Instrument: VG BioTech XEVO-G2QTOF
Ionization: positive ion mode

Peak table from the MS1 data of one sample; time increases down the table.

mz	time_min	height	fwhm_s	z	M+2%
1071.379	5.54	6.1e2	3	-	-
569.222	5.54	5.0e2	6	-	-
481.220	5.54	4.4e2	1	-	-
1072.397	5.54	4.4e2	2	-	-
259.205	5.54	3.9e2	4	-	-
503.208	5.54	3.7e2	3	-	-
639.198	5.54	3.6e2	1	-	-
763.134	5.54	7.4e2	2	-	-
1072.388	5.55	3.4e2	1	-	-
628.164	5.55	5.5e2	5	-	-
530.197	5.55	4.8e2	3	-	-
667.188	5.55	9.2e2	2	-	-
481.179	5.55	3.9e2	1	-	-
500.196	5.55	3.7e2	3	-	-
481.186	5.55	5.2e2	2	-	-
586.228	5.56	5.2e2	1	1	-
1170.326	5.56	4.5e2	1	-	-
481.222	5.56	3.7e2	1	-	-
1053.357	5.56	3.7e2	1	-	-
147.931	5.56	3.3e2	1	-	-
1053.371	5.57	4.2e2	1	-	-
1154.350	5.57	3.4e2	1	-	-
765.131	5.58	3.5e2	2	-	-
1251.330	5.58	3.4e2	1	-	-
1169.337	5.58	7.8e2	1	-	-
526.273	5.58	6.7e2	4	-	-
609.152	5.58	4.6e2	2	-	-
1250.328	5.58	4.9e2	1	-	-
547.204	5.58	6.4e2	2	-	-
139.111	5.58	3.7e2	1	-	-
499.189	5.59	5.2e2	2	-	-
627.154	5.59	9.7e2	1	-	-
621.194	5.59	6.0e2	1	-	-
163.039	5.59	3.8e2	7	-	-
1169.331	5.59	3.6e2	1	-	-
667.194	5.59	4.3e2	1	-	-
761.132	5.59	4.2e2	1	-	-
579.193	5.60	7.0e2	4	-	-
621.206	5.60	4.0e2	0	-	-
666.192	5.60	8.1e2	1	-	-
565.228	5.60	3.6e2	1	-	-
546.211	5.60	7.4e2	1	-	-
579.186	5.60	6.0e2	2	-	-
566.214	5.61	3.4e2	1	-	-
579.195	5.61	8.7e2	1	-	-
580.189	5.61	3.6e2	4	-	-
675.236	5.62	5.0e2	1	-	-
565.223	5.62	3.4e2	1	-	-
626.142	5.62	4.3e2	1	-	-
529.201	5.63	5.4e2	2	-	-
626.167	5.63	8.9e2	1	-	-
565.210	5.63	5.8e2	2	-	-
157.998	5.64	3.4e2	1	-	-
110.020	5.64	4.6e2	3	-	-
580.198	5.64	4.0e2	2	-	-
528.204	5.64	5.3e2	2	-	-
186.955	5.65	3.4e2	2	-	-
1289.510	5.65	4.2e2	1	1	-
1289.833	5.65	7.9e2	3	-	-
158.961	5.66	9.6e2	12	-	-
1290.481	5.66	3.8e2	1	-	-
130.967	5.66	3.6e2	2	-	-
188.201	5.66	7.2e2	2	-	-
1290.832	5.66	3.4e2	1	-	-
158.002	5.67	7.3e2	4	-	-
1289.167	5.67	3.4e2	1	3	-
625.148	5.67	5.8e2	1	-	-
307.265	5.67	3.8e2	2	-	-
646.266	5.67	3.3e2	1	-	-
511.200	5.68	5.1e2	1	-	-
607.151	5.68	4.5e2	1	-	-
169.977	5.68	4.2e2	2	-	-
1290.183	5.68	4.1e2	1	-	-
112.021	5.68	3.8e2	1	-	-
528.184	5.68	3.7e2	1	-	-
549.211	5.68	3.8e2	0	1	-
463.176	5.70	3.7e2	1	-	-
625.152	5.70	3.7e2	1	-	-
557.197	5.70	4.4e2	0	-	-
169.973	5.70	3.4e2	1	-	-
565.146	5.71	6.1e2	2	-	-
525.264	5.71	5.3e2	3	-	-
595.178	5.71	4.6e2	3	-	-
557.204	5.71	4.3e2	2	-	-
539.192	5.71	5.4e2	2	1	-
618.309	5.72	4.4e2	1	-	-
157.999	5.72	4.3e2	1	-	-
544.217	5.72	6.2e2	4	-	-
636.305	5.75	5.0e2	1	-	-
510.190	5.75	4.4e2	1	-	-
636.336	5.75	3.9e2	1	-	-
112.018	5.76	4.8e2	6	-	-
130.007	5.76	4.0e2	3	-	-
606.238	5.76	8.0e2	3	-	-
395.331	5.77	4.9e2	2	1	-
128.950	5.77	4.1e2	4	-	-
169.976	5.77	4.1e2	1	-	-
110.020	5.77	3.8e2	6	-	-
691.228	5.78	5.6e2	2	-	-
690.219	5.79	6.4e2	1	-	-
527.184	5.80	3.4e2	1	-	-
547.212	5.80	4.2e2	1	-	-
485.215	5.80	4.8e2	1	-	-
650.195	5.80	7.2e2	1	-	-
531.199	5.80	3.3e2	1	-	-
449.229	5.81	4.3e2	2	1	-
579.188	5.81	4.9e2	1	-	-
431.221	5.81	3.6e2	1	-	-
599.210	5.82	5.7e2	2	-	-
1119.310	5.82	4.6e2	1	-	-
1121.374	5.82	4.6e2	0	-	-
591.157	5.82	3.5e2	2	-	-
1040.399	5.82	4.6e2	1	-	-
745.141	5.82	4.0e2	2	-	-
1122.349	5.82	3.6e2	2	-	-
531.206	5.83	7.7e2	2	-	-
449.227	5.83	3.3e2	1	-	-
1234.350	5.83	4.9e2	1	-	-
581.205	5.83	3.4e2	2	-	-
563.188	5.83	4.5e2	4	-	-
651.178	5.84	6.2e2	1	1	-
552.229	5.84	3.5e2	1	-	-
570.239	5.84	3.8e2	2	-	-
1121.392	5.84	3.4e2	1	-	-
531.212	5.84	9.6e2	2	-	-
1040.386	5.84	7.4e2	2	-	-
591.150	5.84	5.4e2	2	-	-
1141.364	5.84	5.3e2	2	-	-
552.214	5.85	4.3e2	1	-	-
1122.363	5.85	6.6e2	2	-	-
493.178	5.85	5.7e2	3	-	-
570.228	5.85	3.6e2	3	-	-
509.193	5.85	3.5e2	1	-	-
747.137	5.85	7.0e2	1	-	-
1023.390	5.86	4.5e2	3	-	-
563.197	5.86	5.8e2	3	-	-
1218.303	5.86	9.3e2	1	1	-
1217.272	5.86	4.0e2	1	-	-
651.219	5.87	4.5e2	1	-	-
613.177	5.87	4.2e2	0	-	-
591.143	5.87	3.7e2	1	-	-
513.196	5.87	5.3e2	1	-	-
552.226	5.87	3.7e2	1	-	-
1122.354	5.87	5.0e2	1	1	-
509.182	5.87	4.0e2	1	1	-
597.193	5.88	4.0e2	1	-	-
612.154	5.88	9.1e2	1	-	-
531.209	5.88	7.6e2	2	-	-
513.205	5.88	8.9e2	0	-	-
651.186	5.88	8.6e2	1	1	-
493.190	5.88	7.7e2	2	-	-
1040.399	5.88	8.6e2	2	-	-
1023.378	5.88	4.3e2	2	-	-
486.207	5.88	3.9e2	2	-	-
1141.400	5.88	3.6e2	1	-	-
459.159	5.89	6.3e2	3	-	-
652.197	5.89	4.8e2	2	-	-
570.233	5.89	4.3e2	2	-	-
563.189	5.89	3.4e2	1	-	-
1219.344	5.89	6.0e2	3	-	-
485.226	5.89	4.3e2	1	1	-
747.139	5.89	6.1e2	4	-	-
459.176	5.89	4.6e2	1	-	-
1219.302	5.89	3.9e2	1	-	-
1021.410	5.90	5.1e2	1	-	-
1039.384	5.90	8.2e2	1	-	-
513.201	5.90	5.7e2	1	-	-
745.129	5.90	4.1e2	4	-	-
1218.343	5.91	5.1e2	2	-	-
1121.346	5.91	7.4e2	1	-	-
459.170	5.91	6.5e2	2	1	-
1218.320	5.91	5.7e2	1	-	-
1217.292	5.91	5.5e2	1	-	-
609.106	5.91	4.2e2	2	-	-
591.153	5.91	3.5e2	2	-	-
543.275	5.92	5.4e2	1	-	-
1021.387	5.92	7.5e2	1	-	-
612.183	5.92	6.1e2	1	-	-
747.126	5.92	6.9e2	2	-	-
1140.378	5.93	5.6e2	1	-	-
749.124	5.93	4.3e2	1	-	-
643.371	5.93	3.8e2	1	-	-
644.388	5.94	3.8e2	2	-	-
158.958	5.94	3.8e2	1	-	-
1119.374	5.94	5.3e2	1	-	-
747.131	5.94	4.6e2	0	-	-
643.384	5.95	9.6e2	3	-	-
651.200	5.95	6.2e2	2	-	-
909.452	5.95	5.8e2	3	-	-
485.213	5.95	6.0e2	1	-	-
891.439	5.95	4.2e2	3	1	-
203.179	5.95	3.7e2	3	-	-
910.458	5.95	3.4e2	2	-	-
485.205	5.96	5.2e2	1	-	-
565.201	5.96	5.4e2	1	-	-
564.206	5.97	7.5e2	1	-	-
1138.372	5.97	7.2e2	1	-	-
1138.357	5.97	4.8e2	1	-	-
600.291	5.97	4.7e2	1	1	-
163.040	5.98	4.1e2	3	-	-
